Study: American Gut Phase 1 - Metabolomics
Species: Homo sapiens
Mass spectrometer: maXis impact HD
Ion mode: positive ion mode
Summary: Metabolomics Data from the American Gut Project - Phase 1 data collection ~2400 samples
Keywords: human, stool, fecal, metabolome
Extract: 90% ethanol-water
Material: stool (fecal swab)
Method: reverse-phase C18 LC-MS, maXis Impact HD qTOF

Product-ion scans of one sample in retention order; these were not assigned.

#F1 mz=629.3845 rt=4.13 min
87.0431[12.8]
89.0587[83.1]
102.0669[16.0]
124.0796[17.3]
133.0849[100.0]
144.0762[10.7]
146.0927[11.0]
155.0979[16.6]
166.0891[14.4]
168.1061[9.2]
177.1110[71.7]
188.1022[16.5]
199.1248[20.8]
210.1154[15.5]
221.1372[39.0]
232.1281[11.3]
243.1499[18.8]
265.1628[16.1]

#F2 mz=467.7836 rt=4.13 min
80.0539[27.5]
87.0429[12.5]
89.0586[80.9]
102.0669[40.8]
111.0718[5.5]
124.0798[38.7]
131.0690[5.3]
133.0849[100.0]
134.0881[4.8]
146.0929[24.3]
155.0980[28.5]
168.1059[7.3]
175.0958[4.3]
177.1112[52.0]
178.1133[3.3]
199.1246[13.5]
221.1373[13.1]
265.1653[3.5]

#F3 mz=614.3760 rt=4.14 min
80.0535[11.5]
87.0432[15.1]
89.0587[83.5]
102.0667[18.4]
103.0381[12.6]
124.0794[22.7]
133.0847[100.0]
144.0757[11.0]
146.0924[17.3]
155.0980[22.2]
166.0890[12.2]
168.1062[11.6]
177.1109[68.3]
188.1022[14.1]
199.1243[23.6]
221.1375[35.4]
243.1504[18.9]
265.1635[16.0]

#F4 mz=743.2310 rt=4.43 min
80.0573[13.3]
87.0468[21.6]
89.0626[84.7]
102.0712[21.8]
117.0950[12.4]
124.0851[29.6]
131.0748[9.4]
133.0906[100.0]
146.0992[24.4]
155.1047[25.7]
168.1133[16.8]
177.1188[79.5]
190.1273[12.2]
199.1329[30.1]
221.1469[47.7]
243.1611[23.3]
265.1745[25.4]
309.2024[11.2]

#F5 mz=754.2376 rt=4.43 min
80.0574[15.1]
87.0469[23.0]
89.0626[85.0]
102.0712[21.3]
117.0952[12.2]
124.0853[27.5]
131.0748[9.0]
133.0907[100.0]
146.0994[21.6]
155.1048[21.0]
168.1133[15.7]
177.1188[72.4]
190.1274[11.5]
199.1331[27.7]
221.1467[44.3]
243.1608[23.4]
265.1752[23.3]
309.2027[9.8]

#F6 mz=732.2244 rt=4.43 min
80.0572[14.6]
87.0468[19.3]
89.0626[78.4]
102.0712[20.1]
117.0950[10.1]
124.0852[29.0]
131.0750[9.0]
133.0907[100.0]
146.0993[22.2]
155.1048[23.4]
168.1137[16.7]
177.1187[78.7]
190.1277[11.5]
199.1329[28.0]
221.1467[46.2]
243.1608[23.7]
265.1751[23.5]
309.2033[9.8]

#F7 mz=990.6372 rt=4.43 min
87.0470[21.9]
89.0627[71.8]
102.0714[12.5]
117.0945[12.9]
124.0854[16.8]
131.0750[8.6]
133.0907[100.0]
146.0991[10.2]
155.1052[9.1]
175.1024[9.3]
177.1189[59.6]
199.1331[12.0]
221.1472[27.7]
243.1612[15.7]
265.1752[20.6]
309.2012[13.4]
353.2289[8.9]
990.6364[11.8]

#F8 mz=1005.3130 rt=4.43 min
87.0469[20.7]
89.0626[72.2]
102.0715[9.8]
117.0951[12.4]
124.0854[16.9]
133.0904[100.0]
146.0998[10.4]
155.1052[9.5]
175.1027[9.6]
177.1189[57.4]
199.1329[10.4]
221.1465[30.3]
243.1617[14.6]
265.1748[24.4]
287.1890[8.1]
309.2022[12.9]
353.2304[9.1]
1005.3153[14.2]

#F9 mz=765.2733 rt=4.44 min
80.0603[12.2]
87.0501[22.2]
89.0658[78.2]
102.0750[21.0]
117.0992[12.4]
124.0899[27.2]
133.0955[100.0]
146.1046[22.9]
155.1107[24.2]
168.1191[16.7]
175.1091[9.5]
177.1252[78.6]
190.1345[13.1]
199.1403[29.0]
221.1550[47.5]
243.1696[25.0]
265.1844[25.0]
309.2138[11.7]

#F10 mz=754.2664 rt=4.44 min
80.0603[14.1]
87.0501[19.7]
89.0658[80.1]
102.0751[23.1]
117.0993[11.2]
124.0898[26.8]
131.0797[9.3]
133.0956[100.0]
146.1048[21.5]
155.1106[22.1]
168.1193[14.1]
177.1254[72.9]
190.1343[11.9]
199.1406[26.5]
221.1548[42.8]
243.1700[22.1]
265.1848[21.8]
309.2143[10.1]

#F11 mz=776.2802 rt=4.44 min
80.0603[13.5]
87.0500[21.3]
89.0659[82.2]
102.0751[20.3]
117.0991[12.4]
124.0899[26.1]
131.0796[10.2]
133.0955[100.0]
146.1048[19.8]
155.1107[21.5]
168.1195[13.6]
177.1254[72.6]
190.1345[11.8]
199.1403[27.1]
221.1550[47.6]
243.1695[24.6]
265.1849[26.1]
309.2137[10.8]

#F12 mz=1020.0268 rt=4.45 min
80.0603[7.6]
87.0501[20.3]
89.0658[78.0]
102.0751[11.8]
117.0991[11.4]
124.0896[20.6]
131.0795[9.4]
133.0956[100.0]
146.1050[10.5]
175.1091[7.7]
177.1253[53.9]
199.1407[9.4]
221.1551[26.8]
243.1704[15.8]
265.1841[19.7]
309.2144[10.8]
353.2431[8.9]
1020.0283[13.8]

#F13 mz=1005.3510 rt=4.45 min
80.0603[6.5]
87.0499[22.0]
89.0658[81.7]
102.0752[12.3]
113.0681[6.5]
117.0986[10.7]
124.0899[19.7]
131.0797[11.1]
133.0956[100.0]
146.1054[10.5]
155.1118[9.6]
177.1250[47.9]
221.1549[19.6]
243.1706[9.9]
265.1850[13.5]
309.2143[10.0]
353.2430[7.0]
1005.3519[9.1]

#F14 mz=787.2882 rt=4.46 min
80.0602[11.5]
87.0501[22.6]
89.0659[81.2]
102.0749[20.7]
117.0990[12.6]
124.0898[28.1]
133.0955[100.0]
146.1045[21.1]
155.1105[22.0]
168.1195[15.5]
175.1093[9.3]
177.1252[75.5]
190.1343[13.1]
199.1402[28.3]
221.1548[47.2]
243.1698[24.2]
265.1843[24.8]
309.2137[12.8]

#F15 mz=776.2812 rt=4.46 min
80.0604[12.9]
87.0502[21.1]
89.0659[76.5]
102.0751[20.4]
117.0991[13.5]
124.0900[28.7]
131.0796[8.9]
133.0956[100.0]
146.1047[20.1]
155.1109[21.1]
168.1196[14.7]
177.1254[74.9]
190.1343[12.0]
199.1407[30.9]
221.1554[49.3]
243.1701[25.3]
265.1846[26.3]
309.2140[12.6]

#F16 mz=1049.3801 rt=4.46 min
80.0601[7.5]
87.0500[22.9]
89.0660[69.9]
102.0752[10.8]
117.0991[11.3]
124.0897[18.3]
131.0800[9.3]
133.0956[100.0]
146.1046[12.0]
175.1096[9.7]
177.1253[53.4]
199.1400[8.2]
221.1551[25.4]
243.1696[9.8]
265.1847[19.7]
309.2140[12.8]
353.2423[8.3]
1049.3812[23.6]

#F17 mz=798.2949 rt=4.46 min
80.0604[10.9]
87.0500[21.2]
89.0659[79.7]
102.0749[18.0]
117.0994[13.4]
124.0899[26.3]
133.0956[100.0]
146.1048[18.4]
155.1105[21.2]
168.1196[14.4]
177.1254[74.8]
190.1345[13.0]
199.1403[27.6]
212.1493[9.9]
221.1550[49.6]
243.1700[27.5]
265.1845[27.3]
309.2138[13.0]

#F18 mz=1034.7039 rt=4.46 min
87.0503[22.7]
89.0659[69.0]
102.0750[8.6]
113.0677[7.4]
117.0992[12.4]
124.0902[19.1]
131.0804[8.4]
133.0956[100.0]
134.0995[8.1]
146.1043[10.0]
155.1112[9.9]
177.1254[53.2]
199.1403[8.5]
221.1551[24.0]
243.1703[10.7]
265.1844[17.9]
309.2143[11.8]
1034.7046[17.5]

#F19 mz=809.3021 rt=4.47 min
80.0602[11.5]
87.0501[22.7]
89.0659[79.4]
102.0749[17.8]
117.0993[14.8]
124.0899[26.6]
133.0955[100.0]
146.1046[18.8]
155.1107[21.3]
168.1193[15.9]
177.1251[75.6]
190.1342[13.2]
199.1402[30.1]
212.1490[10.0]
221.1549[50.4]
243.1699[29.5]
265.1847[31.0]
309.2140[14.7]

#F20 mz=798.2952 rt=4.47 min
80.0601[12.0]
87.0500[22.1]
89.0658[76.3]
102.0750[20.4]
117.0995[12.7]
124.0898[25.1]
133.0956[100.0]
146.1046[18.1]
155.1105[21.1]
168.1193[15.6]
177.1254[73.7]
190.1342[11.8]
199.1404[28.4]
212.1489[9.4]
221.1550[48.6]
243.1697[27.9]
265.1847[26.8]
309.2136[11.6]

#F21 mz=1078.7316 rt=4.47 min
87.0499[21.7]
89.0658[69.0]
102.0753[9.8]
117.0994[10.9]
124.0898[19.0]
131.0795[10.2]
133.0957[100.0]
134.0990[7.6]
146.1050[10.9]
155.1107[10.2]
175.1095[10.4]
177.1251[55.6]
221.1546[23.4]
243.1701[9.3]
265.1848[17.7]
309.2131[11.6]
353.2430[8.6]
1078.7334[32.3]

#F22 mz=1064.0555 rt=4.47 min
80.0603[7.5]
87.0498[23.6]
89.0658[78.1]
102.0756[10.3]
117.0991[9.5]
124.0897[15.6]
131.0797[8.7]
133.0955[100.0]
134.0990[6.3]
146.1043[12.4]
155.1109[7.1]
175.1094[8.7]
177.1251[46.0]
221.1545[16.7]
265.1846[10.5]
309.2128[8.7]
353.2430[5.6]
1064.0569[17.7]

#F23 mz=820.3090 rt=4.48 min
80.0601[12.9]
87.0500[24.7]
89.0659[82.7]
102.0748[19.1]
117.0994[13.0]
124.0897[27.9]
131.0796[9.1]
133.0955[100.0]
146.1046[19.0]
155.1106[15.6]
168.1195[11.5]
177.1251[63.5]
190.1345[10.6]
199.1399[22.3]
221.1547[39.5]
243.1699[21.1]
265.1841[22.4]
309.2139[10.6]

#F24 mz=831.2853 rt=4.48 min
87.0467[22.1]
89.0624[77.9]
102.0710[16.7]
117.0948[14.1]
124.0852[25.4]
133.0905[100.0]
146.0990[21.0]
155.1047[19.9]
168.1130[14.7]
175.1026[10.0]
177.1185[73.5]
190.1266[13.0]
199.1326[28.3]
212.1408[10.0]
221.1463[48.0]
243.1607[26.2]
265.1742[29.2]
309.2021[13.7]

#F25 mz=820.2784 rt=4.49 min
80.0574[11.0]
87.0468[22.8]
89.0626[82.6]
102.0713[16.7]
117.0948[14.5]
124.0852[25.6]
133.0907[100.0]
146.0994[19.6]
155.1049[17.4]
168.1132[14.4]
175.1028[9.8]
177.1185[74.2]
190.1271[13.5]
199.1331[28.2]
221.1466[48.6]
243.1606[29.2]
265.1748[28.3]
309.2020[12.3]

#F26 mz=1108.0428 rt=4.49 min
87.0469[21.0]
89.0625[70.4]
102.0713[9.5]
117.0948[10.6]
124.0850[18.5]
131.0745[10.3]
133.0904[100.0]
134.0936[8.1]
146.0993[12.9]
155.1050[6.4]
175.1026[9.6]
177.1184[50.8]
221.1467[18.5]
265.1737[14.6]
309.2006[9.0]
353.2297[7.4]
397.2556[7.0]
1108.0448[37.5]

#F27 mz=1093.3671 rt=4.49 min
87.0467[21.5]
89.0625[67.3]
102.0712[10.3]
117.0952[9.4]
124.0852[15.9]
131.0754[9.6]
133.0904[100.0]
134.0938[6.3]
146.0991[13.2]
155.1056[7.1]
168.1133[5.9]
175.1025[7.6]
177.1186[42.5]
221.1458[18.9]
265.1753[11.2]
309.2024[7.3]
353.2291[5.8]
1093.3689[23.8]

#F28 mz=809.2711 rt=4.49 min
80.0575[11.9]
87.0467[19.6]
89.0625[79.7]
102.0711[18.9]
117.0950[14.5]
124.0853[25.8]
131.0748[8.7]
133.0904[100.0]
146.0990[20.3]
155.1046[20.3]
168.1133[14.5]
177.1187[72.9]
190.1278[13.0]
199.1324[27.4]
221.1467[44.0]
243.1608[24.1]
265.1739[24.8]
309.2027[10.9]

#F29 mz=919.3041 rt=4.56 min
80.0540[12.6]
87.0432[23.9]
89.0588[75.0]
102.0672[17.2]
117.0903[13.4]
124.0801[21.4]
131.0692[10.4]
133.0850[100.0]
146.0930[14.4]
155.0986[12.4]
168.1061[9.4]
177.1114[59.6]
199.1244[16.7]
221.1375[38.7]
243.1514[18.4]
265.1635[23.9]
309.1891[13.4]
353.2157[9.7]

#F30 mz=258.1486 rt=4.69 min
132.0466[0.9]
155.0716[1.0]
158.0605[4.2]
159.0656[2.1]
160.0738[2.3]
162.0544[1.9]
174.0618[1.1]
176.0631[1.0]
183.0678[3.4]
184.0749[7.7]
185.0814[1.8]
186.0517[1.1]
198.0901[13.3]
199.0953[2.1]
202.0874[1.8]
210.0894[0.9]
212.1049[2.6]
258.1493[100.0]

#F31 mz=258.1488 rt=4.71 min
158.0601[3.1]
159.0670[3.1]
160.0744[0.8]
162.0543[1.7]
172.0771[2.2]
175.0626[1.0]
176.0733[1.0]
180.0861[0.7]
183.0667[6.2]
184.0745[9.2]
185.0817[2.2]
186.0576[1.0]
197.0821[0.7]
198.0921[12.4]
199.0970[2.9]
200.0737[0.8]
212.1073[2.0]
258.1495[100.0]

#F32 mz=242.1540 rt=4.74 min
95.0880[0.7]
155.0607[0.7]
158.0596[1.1]
159.0679[9.8]
160.0692[1.5]
163.1158[0.7]
167.0691[1.6]
168.0813[3.4]
169.0829[0.9]
172.0743[3.5]
173.0817[0.9]
177.1121[0.8]
184.0762[23.6]
185.0825[15.5]
186.0899[5.9]
198.0939[0.9]
199.0996[1.5]
242.1537[100.0]

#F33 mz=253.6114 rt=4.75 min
89.0576[3.1]
101.0949[26.8]
125.1054[23.7]
126.0088[4.7]
128.0274[10.2]
142.1344[13.6]
153.0218[60.8]
155.0188[18.9]
170.0475[100.0]
171.0497[6.6]
172.0454[23.6]
173.0495[3.6]
177.1030[60.8]
178.0994[8.9]
184.1555[20.2]
195.0383[6.8]
197.0404[3.8]
209.1469[4.0]

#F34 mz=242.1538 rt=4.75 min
158.0575[0.6]
159.0675[8.9]
160.0750[0.9]
167.0703[0.5]
168.0804[2.4]
169.0795[0.5]
172.0757[3.7]
173.0835[0.7]
183.0702[0.7]
184.0760[19.9]
185.0823[10.5]
186.0900[3.3]
198.0913[0.7]
199.0972[0.7]
242.1539[100.0]

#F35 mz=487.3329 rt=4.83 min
80.0540[4.2]
87.0456[3.5]
89.0585[11.5]
102.0676[5.2]
124.0814[5.2]
133.0853[8.0]
146.0923[3.0]
155.1016[5.1]
159.0670[3.8]
168.1094[2.5]
172.0721[2.7]
244.1701[100.0]
245.1737[25.2]
246.1751[3.0]
487.3327[2.1]

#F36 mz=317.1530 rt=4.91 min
111.1164[6.9]
121.0874[10.9]
125.0979[6.7]
142.0756[6.9]
155.1098[13.4]
179.1450[8.7]
180.1024[100.0]
181.1011[9.4]
204.0312[10.3]
205.1029[9.1]
222.0395[24.1]
224.0587[15.4]
240.0543[19.9]
242.0756[18.1]
279.1871[10.5]
301.1823[8.5]
303.1667[7.1]
304.1772[7.8]

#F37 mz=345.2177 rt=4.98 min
118.0670[4.1]
130.0634[4.0]
146.0623[10.5]
147.0549[4.6]
160.0641[4.5]
162.0561[5.9]
170.0585[5.3]
184.0762[12.0]
187.0836[4.8]
200.0943[3.5]
206.0672[4.7]
207.0735[3.4]
219.0741[10.2]
282.1883[4.0]
284.2015[13.5]
285.1980[28.6]
327.1964[3.4]
345.2184[100.0]

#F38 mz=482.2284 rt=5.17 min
89.0589[13.3]
104.0696[39.7]
125.0955[12.5]
143.1080[6.3]
146.0941[10.0]
152.0695[19.7]
194.0798[35.8]
229.1319[19.1]
289.1562[100.0]
290.1565[17.3]
301.1537[66.5]
302.1541[16.5]
339.2899[17.9]
359.1646[12.1]
380.1969[6.8]
479.3545[35.3]
480.3352[7.6]
482.2274[78.8]

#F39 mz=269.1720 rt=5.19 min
119.0834[3.7]
139.0659[6.0]
144.0835[6.5]
158.0603[8.5]
159.0698[16.8]
172.0778[6.7]
173.0852[3.7]
183.0652[6.0]
185.0833[10.6]
185.1499[3.9]
193.0879[3.6]
210.0904[3.7]
212.1004[4.6]
220.0938[3.7]
226.2210[4.6]
233.1566[4.1]
251.1846[4.2]
269.1723[100.0]

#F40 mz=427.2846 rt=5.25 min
117.0894[11.7]
121.0984[7.2]
122.9341[8.5]
147.1149[7.8]
156.0873[9.1]
165.0923[11.5]
169.0997[8.9]
175.1112[9.3]
213.1273[8.3]
225.1253[13.8]
226.1325[9.1]
265.1699[12.9]
271.1670[8.1]
409.2450[8.1]
409.2834[19.8]
411.1857[9.1]
425.3129[12.1]
427.2872[100.0]

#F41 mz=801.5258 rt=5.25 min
411.2506[100.0]
412.2543[29.4]
413.2652[17.8]
414.2683[2.8]
799.5111[5.5]
801.5295[2.7]

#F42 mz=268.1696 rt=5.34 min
145.0508[3.0]
158.0621[2.2]
159.0688[11.5]
172.0765[4.5]
173.0806[2.2]
180.0783[1.6]
183.0659[3.4]
184.0734[9.9]
196.0753[13.2]
197.0789[3.4]
208.0043[1.4]
210.0601[1.4]
210.0920[28.1]
211.0982[7.2]
212.1034[2.3]
214.7621[1.4]
224.1076[5.3]
268.1699[100.0]

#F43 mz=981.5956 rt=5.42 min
180.1019[17.2]
343.1679[10.8]
357.1458[11.8]
506.3280[39.9]
507.3297[12.1]
546.3216[9.5]
548.3392[11.8]
564.3306[81.0]
565.3341[31.5]
566.3483[100.0]
567.3510[48.1]
568.3410[6.6]
593.3295[10.9]
689.4164[59.2]
690.4166[27.3]
691.4323[85.8]
692.4349[36.7]
693.4373[7.3]

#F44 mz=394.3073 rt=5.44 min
125.0688[2.1]
163.1482[1.7]
167.1186[3.7]
194.1255[2.1]
195.1127[72.6]
196.1149[10.6]
212.1378[15.2]
308.1661[1.5]
356.2736[2.2]
392.1672[1.5]
394.3066[100.0]

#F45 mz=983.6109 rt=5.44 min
177.1158[10.7]
343.1673[14.1]
357.1478[11.4]
470.2646[8.9]
506.3232[29.6]
507.3295[16.8]
564.3328[49.3]
565.3301[22.3]
566.3449[93.4]
567.3490[34.8]
568.3593[14.5]
631.4067[14.9]
689.4155[54.0]
690.4252[27.4]
691.4356[100.0]
692.4374[32.1]
693.4448[16.6]
981.5898[12.9]

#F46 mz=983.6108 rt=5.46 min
344.1779[15.9]
357.1426[12.9]
506.3250[41.6]
507.3446[9.7]
549.3456[10.5]
564.3283[54.7]
565.3312[47.7]
566.3454[100.0]
567.3535[33.2]
593.3281[12.8]
595.3515[13.2]
689.4232[37.8]
690.4186[27.4]
691.4286[83.3]
692.4366[38.7]
693.4352[11.2]
981.5673[8.6]
981.6036[9.0]

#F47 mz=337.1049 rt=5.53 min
95.0850[2.7]
111.0793[3.8]
116.0631[2.9]
151.1102[6.3]
161.1349[5.5]
170.0453[5.0]
171.1170[3.8]
179.1030[3.7]
184.0749[4.0]
197.1322[7.8]
209.1390[7.0]
217.2012[3.3]
254.1543[4.0]
255.1421[2.9]
256.1740[2.9]
294.1236[4.6]
319.2356[5.5]
337.1040[100.0]

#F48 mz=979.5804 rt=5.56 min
272.2054[8.4]
343.1673[15.6]
506.3268[5.4]
546.3330[7.4]
548.3347[7.0]
564.3312[69.7]
565.3363[24.0]
566.3455[22.8]
567.3533[6.3]
591.3151[6.0]
689.4161[100.0]
690.4217[42.3]
691.4272[9.5]
692.4345[5.0]
711.3997[6.1]
729.4044[7.3]
855.4872[4.5]
979.5881[9.6]

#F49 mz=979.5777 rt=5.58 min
177.1175[5.3]
180.1012[5.3]
343.1693[20.2]
506.3253[6.3]
546.3170[11.0]
547.3293[8.4]
548.3304[4.9]
549.3362[5.6]
564.3353[74.5]
565.3403[35.8]
566.3474[25.4]
567.3453[5.4]
591.3225[13.8]
592.3167[4.9]
689.4176[100.0]
690.4213[52.8]
691.4205[18.6]
979.5785[10.6]

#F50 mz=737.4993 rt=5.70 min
80.0543[3.9]
89.0599[11.3]
102.0698[4.3]
124.0775[4.6]
133.0853[28.2]
144.0741[3.9]
166.0821[4.4]
168.1051[4.0]
177.1114[5.6]
199.1211[4.0]
199.1688[16.6]
210.1187[10.2]
221.1388[7.1]
235.7923[3.3]
243.1514[3.9]
639.4073[3.8]
734.3657[3.6]
737.5007[100.0]

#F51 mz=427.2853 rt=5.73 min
123.1188[18.2]
143.0853[21.5]
143.1057[15.4]
147.1151[10.3]
161.0997[12.9]
165.0896[14.7]
169.0920[10.0]
171.0809[16.8]
171.1179[13.3]
173.0977[14.3]
249.1775[10.5]
363.2613[15.9]
381.2807[17.3]
382.2785[11.9]
409.2780[36.2]
410.2693[15.6]
425.2549[35.5]
427.2870[100.0]

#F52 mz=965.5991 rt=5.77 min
243.1520[7.5]
313.2748[9.3]
343.1644[18.4]
546.3187[11.6]
548.3361[11.0]
550.3506[100.0]
551.3617[12.3]
552.3740[9.7]
591.3069[12.7]
592.3256[8.0]
675.4341[52.4]
676.4365[34.7]
697.4216[9.9]
711.4156[14.6]
838.5076[12.2]
869.5917[11.0]
963.5856[10.3]
965.5934[12.8]

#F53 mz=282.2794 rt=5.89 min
100.0746[7.5]
107.0856[5.0]
111.0804[6.0]
114.0216[12.0]
121.1022[6.5]
145.0993[5.5]
148.1219[7.0]
166.0636[4.8]
184.0776[13.3]
199.2064[6.0]
229.0178[6.0]
262.2654[8.5]
264.2645[4.5]
265.2609[4.3]
280.2644[8.8]
282.2815[100.0]

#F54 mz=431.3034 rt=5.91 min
112.0272[7.8]
131.0033[7.6]
203.1117[11.7]
212.1161[3.8]
223.0484[5.3]
257.1393[3.9]
275.1564[7.5]
293.9160[2.6]
294.1960[100.0]
294.6953[24.5]
295.1985[6.8]
296.1891[3.6]
303.1985[7.9]
314.7104[2.5]
331.1817[9.5]
332.1807[2.6]
349.1950[5.0]
431.3040[3.1]

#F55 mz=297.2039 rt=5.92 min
93.0718[1.4]
96.0880[1.2]
105.0721[1.6]
107.9379[1.1]
133.0995[1.4]
159.0684[6.0]
165.1273[1.0]
172.0746[3.8]
187.1484[1.6]
210.0904[1.0]
213.9475[1.4]
228.2348[1.0]
250.2591[1.0]
280.2597[5.9]
281.2267[1.4]
282.2796[19.3]
295.2262[1.2]
297.2033[100.0]

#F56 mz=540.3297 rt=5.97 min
89.0585[3.2]
104.0701[100.0]
105.0732[3.8]
122.0814[2.7]
133.0850[3.1]
155.0955[2.6]
177.1141[2.2]
339.2917[8.0]
537.2706[4.1]
540.3286[35.0]

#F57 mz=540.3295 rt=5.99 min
87.0427[2.5]
89.0602[5.0]
102.0672[2.3]
104.0698[100.0]
105.0736[4.6]
122.0803[5.8]
133.0856[4.4]
177.1122[3.6]
339.2897[8.0]
522.3210[3.2]
537.2686[3.4]
538.2691[2.5]
540.3287[33.9]

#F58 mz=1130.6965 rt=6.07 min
308.2946[2.8]
339.2893[32.6]
340.2928[5.4]
419.2560[2.9]
462.2980[8.4]
480.3093[100.0]
481.3122[21.3]
482.3167[4.0]

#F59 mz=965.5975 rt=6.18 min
180.1008[6.2]
301.1559[8.9]
343.1672[27.8]
344.1714[8.9]
532.3430[8.1]
533.3488[8.2]
534.3544[6.1]
550.3519[100.0]
551.3578[27.1]
552.3632[19.5]
553.3698[14.5]
591.3146[18.8]
593.3285[5.8]
675.4349[98.2]
676.4382[43.6]
677.4512[22.5]
697.4215[7.9]
965.6033[8.4]

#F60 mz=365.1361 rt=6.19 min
83.0844[4.2]
86.0963[8.3]
105.0005[3.9]
125.0997[4.2]
128.9946[5.4]
129.0615[3.8]
131.0838[3.5]
135.0863[5.0]
157.0504[3.5]
165.0890[4.1]
190.9917[5.0]
245.1519[4.4]
287.1989[4.8]
306.2101[3.9]
344.7737[6.6]
345.2363[4.1]
354.2600[4.7]
365.1368[100.0]

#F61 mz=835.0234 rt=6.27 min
85.0987[6.1]
87.0431[8.3]
89.0591[26.8]
117.0902[5.8]
121.0641[5.8]
124.0818[6.3]
133.0853[37.7]
177.1125[19.5]
221.1374[9.0]
243.1519[5.6]
247.2059[17.4]
248.2094[5.6]
291.2318[17.3]
451.2286[6.2]
495.2544[8.2]
832.5483[37.7]
833.0514[42.5]
835.0255[100.0]

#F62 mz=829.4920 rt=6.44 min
87.0426[1.1]
89.0603[2.5]
103.0383[1.0]
133.0850[2.5]
177.1143[1.6]
255.2309[4.0]
327.3354[2.0]
328.3376[1.1]
743.3824[2.9]
744.3812[1.0]
771.4859[6.7]
772.4875[3.3]
825.5384[6.7]
826.5464[3.2]
827.5076[1.8]
827.5597[1.0]
827.7457[1.4]
829.4910[100.0]

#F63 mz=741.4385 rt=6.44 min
89.0594[1.8]
119.0881[1.3]
133.0853[4.1]
177.1174[1.7]
207.1375[1.5]
255.2293[2.8]
337.2546[2.9]
355.2622[16.2]
356.2655[2.8]
373.2740[32.1]
374.2730[2.6]
655.3315[3.4]
656.3339[1.9]
683.4330[8.8]
684.4416[3.4]
737.4882[1.7]
738.4927[2.2]
741.4399[100.0]

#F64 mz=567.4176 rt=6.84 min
89.0585[7.1]
124.0770[9.5]
165.0897[5.4]
177.1156[4.6]
189.0755[5.5]
193.1340[4.2]
399.2019[6.0]
424.3228[54.2]
425.3184[12.3]
426.3298[4.7]
430.3387[4.1]
442.3306[17.7]
443.3351[11.2]
444.3464[34.6]
445.3477[15.4]
549.4095[10.6]
550.4106[8.9]
567.4155[100.0]

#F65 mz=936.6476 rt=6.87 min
85.0960[3.6]
89.0582[14.9]
103.0379[22.7]
117.0906[10.4]
133.0853[28.2]
147.0648[7.1]
177.1094[9.3]
191.0904[7.4]
199.1210[3.9]
261.1680[4.2]
271.2614[9.7]
309.1886[3.9]
309.2799[4.9]
315.2945[4.1]
757.4180[5.2]
883.5940[6.0]
933.5754[5.5]
936.6456[100.0]

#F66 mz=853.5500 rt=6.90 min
89.0584[1.8]
90.0630[1.0]
103.0385[2.2]
117.0937[0.9]
133.0845[2.7]
177.1132[1.3]
309.2782[1.2]
369.3485[1.2]
791.4266[1.1]
795.5444[8.1]
796.5496[2.5]
797.5521[1.6]
849.5042[0.9]
849.5968[8.0]
850.6020[6.0]
851.4368[1.6]
851.5342[1.0]
853.5507[100.0]

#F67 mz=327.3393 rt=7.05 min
83.0863[6.3]
90.0566[3.2]
95.0857[6.3]
97.1005[3.4]
109.1007[3.4]
135.1199[2.2]
173.0646[2.3]
183.1063[2.8]
221.2265[3.0]
226.0302[3.5]
238.2632[2.6]
280.3032[2.9]
289.2873[3.0]
310.2527[2.2]
310.3112[86.5]
311.3119[17.2]
325.2728[8.6]
327.3364[100.0]

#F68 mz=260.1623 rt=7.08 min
118.0667[0.6]
130.0622[0.6]
146.0636[1.5]
147.0671[2.8]
174.0493[0.8]
175.0628[17.5]
176.0665[5.1]
177.0639[0.8]
188.0674[2.2]
189.0792[1.6]
190.0920[0.5]
217.1993[0.6]
260.1642[100.0]

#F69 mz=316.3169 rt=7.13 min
81.0693[11.3]
82.0702[7.0]
92.0668[6.8]
137.1311[10.7]
161.0578[5.2]
227.0691[6.6]
233.1961[8.0]
248.1307[5.2]
268.2974[23.1]
269.3121[11.5]
271.2012[6.6]
280.3011[10.3]
284.2969[5.8]
296.2304[5.2]
298.3123[100.0]
299.3137[12.0]
314.3062[9.7]
314.3370[8.0]

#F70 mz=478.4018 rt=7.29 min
95.0837[7.7]
123.1235[5.4]
127.1128[5.6]
145.1258[5.2]
166.0862[6.9]
167.1189[22.2]
177.0935[6.2]
195.1132[84.5]
196.1191[16.5]
212.1429[15.8]
223.0774[5.9]
263.9463[5.4]
293.1246[5.7]
299.8629[5.9]
304.9094[6.0]
419.2219[7.2]
459.3721[6.7]
478.3994[100.0]

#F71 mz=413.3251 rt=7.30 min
97.1042[17.2]
123.1155[13.6]
125.0616[10.1]
129.0554[19.6]
137.1336[22.9]
151.0725[9.8]
151.1460[11.0]
163.1501[11.6]
179.1429[21.7]
181.1562[22.3]
229.2082[11.6]
233.2283[14.2]
255.2141[10.1]
393.3024[9.8]
398.3559[25.2]
411.3088[21.4]
411.3948[11.9]
413.3222[100.0]

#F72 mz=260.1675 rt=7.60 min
137.0579[0.6]
146.0592[2.2]
147.0698[1.5]
175.0642[13.1]
176.0672[1.4]
188.0718[3.8]
189.0777[1.8]
230.8373[0.7]
260.1647[100.0]

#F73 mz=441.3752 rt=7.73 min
82.0746[9.3]
97.1019[11.4]
123.1145[12.1]
133.1021[10.7]
137.1319[11.7]
147.1149[12.8]
149.1320[10.9]
151.1466[14.8]
161.1273[13.1]
163.1468[11.0]
189.1618[12.9]
193.1540[9.1]
259.2467[9.5]
285.2577[16.0]
291.2342[10.7]
423.3699[13.5]
439.3937[8.8]
441.3766[100.0]

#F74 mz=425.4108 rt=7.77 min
86.0953[13.2]
142.1222[11.4]
159.1504[46.1]
160.1531[3.6]
161.0840[1.9]
165.0895[2.6]
168.0687[1.9]
175.1484[2.1]
203.1803[1.8]
230.0298[2.4]
231.1405[2.1]
265.2479[2.5]
352.3573[5.5]
353.3627[4.4]
369.3848[12.1]
370.3858[4.9]
407.4047[2.7]
425.4098[100.0]
